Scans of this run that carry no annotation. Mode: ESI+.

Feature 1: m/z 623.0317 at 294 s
(269.9235, 5) (289.9306, 7) (290.9156, 5) (291.9267, 4) (331.9443, 11) (351.9510, 9) (353.9468, 4) (393.9642, 21) (413.9701, 14) (415.9671, 13)
(455.9832, 19) (457.9783, 6) (475.9896, 22) (477.9857, 38) (540.0037, 92) (541.0061, 10) (558.0148, 29) (623.0319, 100)

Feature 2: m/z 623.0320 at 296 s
(125.9654, 4) (269.9242, 4) (289.9312, 6) (290.9141, 4) (331.9436, 10) (351.9519, 9) (353.9471, 4) (393.9638, 21) (413.9704, 13) (415.9664, 12)
(455.9835, 17) (457.9782, 5) (475.9897, 22) (477.9860, 35) (540.0038, 85) (541.0057, 10) (558.0160, 29) (623.0317, 100)

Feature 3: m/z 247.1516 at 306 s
(83.0286, 4) (124.0604, 100) (148.0636, 22) (165.0919, 13)

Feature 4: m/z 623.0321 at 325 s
(269.9228, 4) (289.9303, 6) (329.9501, 4) (331.9434, 11) (333.9387, 4) (351.9517, 7) (353.9455, 4) (393.9633, 20) (413.9704, 14) (415.9659, 13)
(455.9824, 18) (457.9792, 5) (475.9897, 20) (477.9851, 36) (540.0040, 90) (541.0056, 10) (558.0143, 28) (623.0316, 100)

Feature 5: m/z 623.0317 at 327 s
(289.9306, 7) (329.9473, 4) (331.9442, 12) (333.9393, 4) (351.9507, 10) (353.9474, 5) (393.9636, 22) (413.9706, 13) (415.9668, 14) (455.9828, 19)
(457.9797, 7) (475.9900, 20) (477.9859, 35) (478.9825, 4) (540.0039, 90) (541.0076, 11) (558.0151, 31) (623.0315, 100)

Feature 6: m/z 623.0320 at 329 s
(125.9651, 4) (269.9228, 4) (289.9309, 7) (331.9435, 12) (333.9388, 5) (351.9511, 8) (353.9459, 5) (393.9641, 21) (413.9701, 13) (415.9669, 13)
(455.9826, 17) (457.9799, 5) (475.9893, 20) (477.9848, 36) (540.0037, 90) (541.0060, 9) (558.0145, 30) (623.0320, 100)

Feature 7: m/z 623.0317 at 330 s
(289.9305, 6) (291.9266, 4) (331.9435, 12) (351.9506, 7) (353.9467, 5) (393.9638, 20) (395.9600, 4) (413.9706, 14) (415.9667, 12) (455.9819, 18)
(457.9792, 6) (475.9901, 20) (477.9848, 36) (478.9825, 4) (540.0040, 86) (541.0066, 10) (558.0159, 29) (623.0314, 100)

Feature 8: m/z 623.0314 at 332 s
(269.9229, 4) (289.9308, 6) (329.9473, 3) (331.9432, 10) (351.9510, 7) (353.9459, 5) (393.9635, 20) (395.9591, 4) (413.9702, 13) (415.9662, 12)
(455.9833, 19) (457.9786, 5) (475.9898, 20) (477.9857, 32) (540.0040, 84) (541.0067, 9) (558.0154, 25) (623.0314, 100)

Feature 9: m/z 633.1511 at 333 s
(73.0171, 5) (223.0454, 9) (225.0434, 10) (281.0333, 5) (284.9995, 5) (286.9951, 5) (299.0521, 9) (301.0487, 7) (355.0583, 10) (356.0556, 5)
(357.0586, 11) (619.2863, 6) (633.1501, 100)

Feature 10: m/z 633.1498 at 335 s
(223.0488, 4) (224.0495, 5) (225.0395, 4) (226.0263, 5) (281.0364, 4) (283.0294, 4) (284.9998, 3) (286.9954, 7) (299.0523, 6) (300.0525, 5)
(301.0481, 6) (355.0569, 6) (356.0656, 7) (357.0585, 15) (358.0622, 3) (361.0168, 4) (431.0883, 4) (633.1498, 100)

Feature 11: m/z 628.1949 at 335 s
(223.0459, 34) (224.0472, 16) (225.0268, 20) (226.0249, 10) (281.0397, 11) (284.9967, 25) (286.0005, 13) (299.0499, 50) (300.0502, 15) (301.0532, 15)
(355.0612, 100) (356.0632, 41) (357.0618, 18) (359.0209, 23) (360.0207, 15) (371.0941, 19) (429.0861, 10) (625.0344, 34)

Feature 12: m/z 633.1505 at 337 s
(223.0484, 7) (225.0438, 6) (226.0255, 2) (227.0293, 2) (281.0388, 2) (284.9965, 3) (285.9991, 3) (286.9954, 5) (299.0479, 4) (301.0455, 5)
(355.0618, 6) (356.0640, 8) (357.0605, 14) (358.0612, 4) (359.0579, 3) (361.0179, 6) (372.0982, 2) (633.1507, 100)

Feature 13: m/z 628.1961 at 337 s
(149.0213, 7) (223.0470, 45) (224.0471, 17) (225.0263, 17) (266.9865, 19) (281.0358, 12) (284.9974, 32) (285.9957, 9) (297.0695, 7) (299.0490, 37)
(300.0503, 9) (355.0620, 100) (356.0633, 28) (357.0602, 24) (359.0201, 26) (360.0185, 12) (371.0917, 16) (625.0367, 19)

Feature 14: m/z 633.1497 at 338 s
(73.0141, 2) (223.0445, 5) (224.0461, 3) (225.0407, 4) (283.0378, 3) (284.9965, 4) (285.9950, 2) (286.9963, 3) (299.0479, 5) (300.0501, 3)
(301.0490, 12) (355.0629, 5) (356.0644, 4) (357.0577, 12) (358.0577, 5) (361.0205, 5) (373.0859, 2) (633.1494, 100)

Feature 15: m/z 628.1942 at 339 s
(73.0138, 8) (223.0469, 34) (224.0468, 11) (225.0274, 25) (281.0371, 12) (284.9961, 27) (285.9966, 11) (286.9940, 10) (299.0494, 47) (300.0513, 10)
(301.0472, 9) (355.0613, 100) (356.0622, 35) (357.0588, 17) (359.0220, 24) (360.0195, 10) (371.0938, 21) (625.0355, 17)

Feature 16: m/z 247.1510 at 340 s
(66.0002, 3) (107.0326, 7) (124.0606, 100) (125.0626, 12) (148.0631, 27) (165.0905, 10)

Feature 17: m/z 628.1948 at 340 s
(73.0123, 12) (149.0217, 8) (223.0462, 41) (225.0272, 15) (268.9655, 7) (281.0363, 9) (284.9944, 36) (285.9974, 11) (299.0499, 39) (300.0503, 13)
(341.0103, 15) (355.0604, 100) (356.0604, 37) (357.0581, 19) (359.0198, 32) (360.0234, 10) (371.0948, 15) (625.0333, 18)

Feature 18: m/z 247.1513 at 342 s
(83.0277, 6) (107.0303, 11) (124.0608, 100) (125.0628, 7) (148.0631, 19) (149.0627, 3) (165.0906, 8)

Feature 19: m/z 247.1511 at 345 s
(81.0385, 4) (107.0309, 8) (124.0610, 100) (148.0629, 40) (165.0910, 12)

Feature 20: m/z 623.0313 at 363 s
(269.9240, 5) (289.9313, 7) (290.9156, 5) (331.9439, 12) (333.9401, 5) (351.9502, 8) (353.9452, 5) (393.9635, 23) (413.9709, 16) (415.9660, 14)
(455.9834, 19) (457.9775, 6) (475.9893, 22) (477.9850, 38) (540.0040, 96) (541.0057, 11) (558.0159, 29) (623.0316, 100)

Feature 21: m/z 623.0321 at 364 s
(287.9354, 4) (289.9313, 7) (290.9155, 4) (331.9440, 10) (333.9380, 4) (351.9514, 8) (353.9468, 4) (393.9639, 21) (413.9709, 13) (415.9665, 12)
(455.9825, 17) (457.9802, 6) (475.9892, 19) (477.9851, 34) (540.0041, 91) (541.0065, 10) (558.0157, 29) (623.0317, 100)

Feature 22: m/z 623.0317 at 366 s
(269.9229, 5) (287.9364, 4) (289.9305, 7) (331.9442, 12) (351.9509, 8) (353.9449, 5) (393.9637, 19) (413.9704, 14) (415.9651, 12) (455.9831, 18)
(457.9792, 6) (475.9890, 19) (477.9858, 34) (478.9848, 4) (540.0041, 91) (541.0063, 10) (558.0146, 30) (623.0314, 100)

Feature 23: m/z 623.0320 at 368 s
(289.9305, 8) (290.9156, 5) (331.9437, 12) (333.9395, 5) (351.9508, 9) (353.9463, 5) (373.9561, 5) (393.9634, 22) (413.9710, 15) (415.9658, 13)
(455.9831, 18) (457.9795, 6) (475.9904, 22) (477.9859, 37) (540.0041, 98) (541.0076, 11) (558.0152, 31) (623.0320, 100)

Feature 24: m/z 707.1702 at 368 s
(223.0485, 9) (224.0497, 5) (237.0940, 7) (299.0529, 8) (355.0643, 9) (356.0672, 5) (357.0563, 20) (361.0191, 5) (362.0180, 5) (704.6454, 7)
(707.1690, 100)

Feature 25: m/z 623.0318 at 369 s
(289.9307, 6) (290.9152, 4) (331.9438, 10) (351.9510, 7) (353.9473, 4) (393.9634, 19) (395.9588, 4) (413.9699, 13) (415.9662, 12) (455.9824, 17)
(457.9773, 5) (475.9888, 18) (477.9854, 35) (478.9849, 4) (540.0037, 89) (541.0071, 9) (558.0155, 28) (623.0319, 100)

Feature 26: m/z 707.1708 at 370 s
(223.0480, 7) (224.0510, 7) (225.0392, 3) (283.0351, 3) (284.9971, 4) (286.0016, 3) (286.9979, 4) (299.0509, 5) (300.0499, 3) (301.0505, 7)
(355.0593, 11) (356.0636, 9) (357.0574, 15) (358.0599, 5) (359.0249, 3) (431.0809, 4) (704.6382, 5) (707.1719, 100)

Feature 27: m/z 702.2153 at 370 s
(223.0459, 38) (225.0283, 10) (266.9891, 12) (284.9974, 35) (286.0006, 10) (299.0505, 41) (341.0029, 9) (355.0619, 100) (356.0615, 47) (357.0596, 33)
(359.0198, 40) (360.0179, 20) (361.0133, 10) (371.0923, 28) (372.0881, 11) (373.0743, 11) (429.0818, 34) (430.0829, 15)

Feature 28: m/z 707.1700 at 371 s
(223.0473, 7) (225.0388, 3) (226.0303, 3) (284.9971, 7) (286.9938, 3) (299.0538, 4) (300.0522, 5) (301.0489, 6) (355.0606, 12) (356.0599, 11)
(357.0597, 13) (358.0621, 5) (359.0211, 4) (360.0258, 3) (361.0164, 5) (429.0833, 3) (431.0813, 4) (707.1691, 100)

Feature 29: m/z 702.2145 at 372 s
(149.0221, 9) (167.0339, 11) (223.0461, 42) (224.0461, 12) (225.0253, 17) (266.9845, 9) (281.0413, 9) (284.9958, 20) (299.0490, 45) (300.0488, 15)
(355.0606, 100) (356.0621, 42) (357.0576, 13) (359.0183, 43) (360.0202, 22) (361.0187, 10) (371.0919, 17) (429.0822, 28)

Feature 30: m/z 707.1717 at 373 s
(223.0487, 4) (224.0491, 5) (225.0353, 5) (284.9953, 4) (286.9966, 3) (299.0478, 8) (301.0490, 6) (355.0623, 10) (356.0609, 8) (357.0581, 14)
(358.0606, 3) (359.0219, 5) (360.0244, 4) (361.0170, 6) (371.0897, 3) (372.0963, 4) (373.0947, 4) (707.1720, 100)

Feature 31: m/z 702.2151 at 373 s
(167.0340, 11) (223.0465, 46) (225.0291, 13) (281.0378, 10) (284.9978, 31) (285.9983, 9) (299.0500, 54) (300.0504, 12) (341.0067, 15) (355.0605, 100)
(356.0611, 41) (357.0587, 19) (359.0199, 43) (360.0204, 19) (361.0170, 9) (371.0933, 28) (429.0810, 19) (430.0851, 12)

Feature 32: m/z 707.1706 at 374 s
(73.0124, 3) (167.0339, 4) (223.0455, 9) (225.0267, 3) (281.0414, 3) (284.9987, 5) (299.0489, 6) (300.0504, 4) (301.0439, 3) (355.0614, 8)
(356.0607, 6) (357.0589, 10) (359.0208, 3) (361.0183, 6) (371.0895, 4) (373.0940, 4) (431.0802, 3) (707.1696, 100)

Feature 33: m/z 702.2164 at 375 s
(223.0468, 48) (224.0490, 8) (225.0274, 11) (281.0381, 14) (284.9980, 25) (297.0699, 11) (299.0504, 52) (300.0505, 11) (341.0064, 12) (355.0609, 100)
(356.0610, 32) (357.0596, 15) (359.0199, 49) (360.0194, 23) (361.0179, 9) (371.0920, 24) (429.0821, 22) (430.0848, 10)

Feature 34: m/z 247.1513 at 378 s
(83.0290, 4) (107.0314, 14) (124.0603, 100) (125.0630, 8) (148.0632, 28) (149.0708, 3) (165.0912, 10) (189.0911, 3)

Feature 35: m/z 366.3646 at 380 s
(121.0756, 5) (237.0983, 6) (284.2821, 100) (285.2851, 14) (364.3483, 5) (366.3661, 23)

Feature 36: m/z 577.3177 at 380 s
(507.2749, 6) (534.2583, 6) (535.2697, 77) (536.2710, 24) (575.2964, 5) (575.4172, 4) (577.3160, 100)

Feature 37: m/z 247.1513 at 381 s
(107.0311, 3) (124.0601, 100) (125.0651, 3) (148.0616, 23) (149.0639, 4) (165.0917, 19)

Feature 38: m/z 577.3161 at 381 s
(80.9164, 6) (447.2091, 9) (461.2289, 5) (507.2797, 8) (533.2529, 6) (534.2605, 9) (535.2706, 78) (536.2703, 26) (537.2799, 9) (574.4750, 6)
(575.3058, 6) (575.4032, 7) (577.3140, 100)

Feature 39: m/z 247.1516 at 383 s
(107.0326, 10) (124.0608, 100) (125.0640, 6) (148.0630, 27) (149.0650, 4) (165.0927, 9) (189.0952, 6)

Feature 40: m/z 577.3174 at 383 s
(155.0823, 4) (461.2321, 5) (507.2742, 7) (508.2763, 5) (534.2616, 4) (535.2681, 60) (536.2684, 24) (537.2808, 6) (575.2960, 6) (577.3159, 100)

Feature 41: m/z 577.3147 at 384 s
(507.2691, 6) (535.2689, 41) (536.2723, 27) (537.2825, 4) (575.3829, 5) (577.3126, 100)

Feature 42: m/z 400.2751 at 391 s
(100.0824, 7) (184.8691, 5) (400.2755, 100)

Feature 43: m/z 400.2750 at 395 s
(123.0135, 5) (400.2759, 100)

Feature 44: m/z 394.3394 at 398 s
(134.0720, 15) (150.0054, 4) (322.2399, 6) (323.2516, 7) (394.3386, 100)

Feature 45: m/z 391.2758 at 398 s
(134.0715, 44) (148.9994, 100) (223.0767, 18) (225.0247, 26) (322.2393, 20) (323.2504, 26) (391.2738, 90)

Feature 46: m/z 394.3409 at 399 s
(134.0710, 12) (149.0008, 5) (322.2402, 7) (323.2477, 7) (392.2739, 2) (394.3406, 100)

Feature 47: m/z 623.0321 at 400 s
(125.9659, 4) (289.9307, 6) (290.9148, 4) (331.9436, 13) (351.9504, 8) (373.9560, 5) (393.9630, 23) (413.9704, 14) (415.9667, 13) (455.9827, 18)
(457.9774, 6) (475.9892, 21) (477.9850, 35) (478.9840, 4) (540.0038, 89) (541.0066, 10) (558.0154, 30) (623.0314, 100)

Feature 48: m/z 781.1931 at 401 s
(223.0505, 6) (225.0290, 6) (284.9944, 7) (299.0512, 18) (300.0568, 7) (355.0594, 23) (356.0619, 17) (357.0602, 11) (358.0598, 7) (359.0192, 8)
(360.0198, 6) (371.0905, 9) (373.0864, 7) (429.0843, 7) (430.0821, 6) (431.0867, 6) (779.5280, 5) (781.1897, 100)

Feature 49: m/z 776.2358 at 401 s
(223.0484, 32) (225.0265, 11) (266.9867, 12) (281.0341, 12) (284.9972, 14) (299.0494, 43) (300.0510, 16) (341.0066, 12) (355.0636, 100) (356.0638, 25)
(357.0626, 23) (359.0179, 46) (360.0172, 14) (371.0933, 46) (373.0830, 13) (429.0786, 21) (772.7707, 11) (773.7759, 13)

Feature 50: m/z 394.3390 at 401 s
(134.0715, 16) (149.0016, 4) (322.2455, 5) (323.2481, 3) (392.2766, 3) (394.3391, 100)

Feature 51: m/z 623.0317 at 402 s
(269.9231, 4) (289.9313, 7) (290.9156, 4) (291.9263, 5) (331.9442, 12) (351.9502, 8) (353.9474, 5) (393.9638, 22) (413.9712, 14) (415.9660, 13)
(455.9831, 19) (457.9785, 6) (475.9900, 20) (477.9857, 38) (540.0045, 98) (541.0055, 10) (558.0150, 31) (623.0318, 100)

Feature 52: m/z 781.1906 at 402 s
(223.0479, 8) (225.0423, 4) (284.9971, 7) (299.0493, 13) (300.0499, 5) (301.0490, 5) (342.0117, 4) (355.0606, 18) (356.0639, 13) (357.0590, 17)
(358.0583, 4) (359.0209, 8) (360.0229, 4) (361.0108, 5) (372.0939, 5) (373.0907, 6) (431.0821, 4) (781.1898, 100)

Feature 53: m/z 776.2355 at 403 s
(223.0467, 26) (225.0268, 12) (281.0363, 12) (284.9965, 16) (297.0687, 9) (299.0490, 49) (300.0507, 12) (301.0506, 8) (341.0078, 12) (355.0609, 100)
(356.0626, 35) (357.0587, 20) (359.0199, 43) (360.0190, 16) (361.0132, 8) (371.0922, 25) (372.0935, 11) (429.0838, 22)

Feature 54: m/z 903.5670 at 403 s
(503.2377, 20) (521.2634, 8) (537.2563, 11) (538.2586, 31) (539.2613, 10) (565.2451, 20) (566.2493, 13) (581.2744, 15) (607.2609, 20) (608.2626, 7)
(623.2631, 9) (624.2537, 12) (625.2663, 100) (626.2701, 45) (885.5596, 17) (886.5606, 10) (887.5668, 7) (903.5668, 58)

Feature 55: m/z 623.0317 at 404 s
(269.9242, 5) (287.9351, 4) (289.9320, 6) (291.9261, 4) (331.9438, 11) (351.9505, 7) (393.9633, 21) (413.9707, 13) (415.9662, 11) (455.9832, 17)
(457.9793, 6) (475.9896, 20) (477.9846, 35) (478.9830, 4) (540.0040, 90) (541.0064, 11) (558.0148, 30) (623.0316, 100)

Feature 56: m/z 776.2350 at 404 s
(149.0213, 10) (223.0466, 24) (225.0257, 12) (281.0391, 15) (284.9963, 24) (297.0713, 10) (299.0501, 33) (300.0491, 16) (341.0078, 14) (355.0613, 100)
(356.0621, 35) (357.0570, 23) (359.0200, 38) (360.0196, 14) (371.0937, 35) (372.0921, 15) (429.0809, 22) (445.1150, 9)

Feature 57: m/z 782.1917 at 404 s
(224.0491, 4) (284.8022, 6) (285.9970, 5) (299.0533, 7) (301.0449, 6) (355.0628, 7) (356.0596, 7) (357.0605, 17) (358.0553, 8) (359.0176, 4)
(360.0217, 5) (361.0199, 9) (362.0191, 4) (371.0922, 5) (372.0951, 4) (373.0931, 6) (432.0791, 4) (782.1917, 100)

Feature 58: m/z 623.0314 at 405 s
(289.9302, 6) (290.9156, 4) (331.9434, 11) (351.9514, 8) (353.9462, 4) (393.9642, 19) (413.9701, 13) (415.9668, 12) (455.9827, 17) (457.9792, 6)
(475.9900, 21) (477.9852, 34) (540.0040, 90) (541.0062, 10) (558.0150, 27) (623.0318, 100)

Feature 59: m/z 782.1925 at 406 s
(224.0490, 4) (225.0260, 7) (284.7983, 5) (299.0529, 10) (302.0515, 4) (355.0589, 8) (356.0601, 10) (357.0587, 23) (358.0556, 8) (359.0185, 6)
(361.0165, 6) (362.0170, 4) (371.0931, 4) (372.0994, 4) (374.0886, 6) (430.0835, 4) (432.0782, 4) (782.1917, 100)

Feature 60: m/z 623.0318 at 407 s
(269.9237, 5) (289.9319, 8) (290.9149, 5) (331.9438, 12) (351.9510, 9) (353.9461, 5) (373.9575, 4) (393.9637, 21) (413.9707, 15) (415.9667, 13)
(455.9825, 17) (457.9788, 7) (475.9900, 23) (477.9859, 36) (540.0039, 95) (541.0078, 10) (558.0151, 30) (623.0319, 100)

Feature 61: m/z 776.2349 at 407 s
(149.0222, 10) (223.0467, 39) (281.0399, 11) (284.9987, 21) (285.9973, 11) (299.0497, 50) (341.0094, 16) (355.0605, 100) (356.0622, 27) (357.0600, 19)
(359.0204, 47) (360.0204, 12) (361.0191, 13) (371.0939, 25) (373.0827, 10) (429.0814, 20) (772.7737, 12) (773.7775, 14)

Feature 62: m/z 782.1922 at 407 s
(151.0223, 6) (298.0728, 6) (299.0548, 6) (300.0503, 7) (301.0490, 8) (355.0588, 17) (356.0606, 9) (357.0626, 14) (358.0607, 9) (359.0166, 9)
(360.0211, 10) (432.0788, 6) (782.1899, 100)

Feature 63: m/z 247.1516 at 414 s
(83.0283, 6) (107.0331, 8) (124.0611, 100) (125.0673, 4) (148.0636, 34) (165.0913, 15) (189.0948, 5)

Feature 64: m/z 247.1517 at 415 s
(83.0297, 8) (107.0325, 18) (124.0602, 100) (125.0637, 10) (148.0631, 41) (149.0684, 4) (165.0922, 12)

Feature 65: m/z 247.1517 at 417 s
(83.0284, 5) (107.0318, 11) (124.0604, 100) (125.0638, 5) (148.0620, 24) (149.0650, 4) (165.0899, 10) (189.0925, 7)

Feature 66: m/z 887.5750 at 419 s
(531.2371, 14) (532.2401, 10) (548.2391, 6) (549.2469, 11) (550.2433, 5) (559.2346, 12) (560.2327, 5) (591.2607, 100) (592.2629, 43) (593.2588, 12)
(607.2535, 9) (608.2617, 19) (609.2706, 53) (610.2723, 21) (869.5648, 14) (870.5692, 7) (885.5479, 5) (887.5754, 28)

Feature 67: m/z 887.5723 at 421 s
(531.2325, 11) (532.2365, 4) (548.2341, 5) (549.2478, 8) (559.2333, 13) (591.2581, 100) (592.2626, 37) (593.2640, 11) (607.2540, 4) (608.2626, 16)
(609.2705, 48) (610.2715, 22) (611.2775, 6) (869.5687, 9) (870.5705, 4) (871.5655, 3) (885.5558, 4) (887.5724, 20)

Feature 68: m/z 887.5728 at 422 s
(531.2412, 11) (532.2440, 5) (548.2289, 3) (549.2483, 8) (550.2503, 4) (559.2323, 9) (591.2585, 100) (592.2620, 40) (593.2660, 10) (607.2531, 6)
(608.2623, 14) (609.2698, 48) (610.2731, 21) (611.2798, 5) (869.5698, 14) (870.5732, 7) (885.5571, 8) (887.5728, 26)

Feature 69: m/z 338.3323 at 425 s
(79.0254, 6) (83.0541, 11) (95.0565, 9) (97.0367, 7) (97.0714, 12) (100.0460, 10) (109.0760, 7) (111.0536, 7) (114.0635, 6) (121.0753, 10)
(128.0803, 7) (135.0940, 11) (139.0877, 6) (149.1115, 9) (198.1656, 5) (256.2491, 100) (257.2506, 14) (338.3343, 23)

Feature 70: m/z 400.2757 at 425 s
(100.0816, 6) (123.0138, 3) (400.2743, 100)

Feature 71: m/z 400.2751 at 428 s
(399.2607, 5) (399.2979, 11) (400.2743, 100)

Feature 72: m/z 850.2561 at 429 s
(167.0339, 7) (223.0489, 13) (225.0283, 7) (284.9969, 18) (299.0509, 20) (300.0494, 11) (341.0132, 7) (355.0610, 100) (356.0597, 23) (357.0593, 18)
(358.0598, 9) (359.0198, 25) (360.0199, 7) (371.0914, 33) (372.0933, 10) (429.0811, 20) (430.0846, 8) (445.1119, 11)

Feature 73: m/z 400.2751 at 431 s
(399.2978, 12) (400.2750, 100)

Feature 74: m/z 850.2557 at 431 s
(167.0349, 10) (223.0467, 26) (225.0286, 9) (281.0376, 13) (284.9960, 22) (297.0700, 13) (299.0494, 34) (300.0493, 9) (355.0606, 100) (356.0606, 39)
(357.0598, 24) (359.0195, 34) (371.0931, 42) (372.0921, 17) (373.0841, 10) (429.0838, 25) (430.0845, 18) (445.1137, 13)

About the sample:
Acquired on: impact HD
Run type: blank
Dataset: Moorena bouillonii extracts
Keywords: Cyanobacterium, Moorena bouillonii
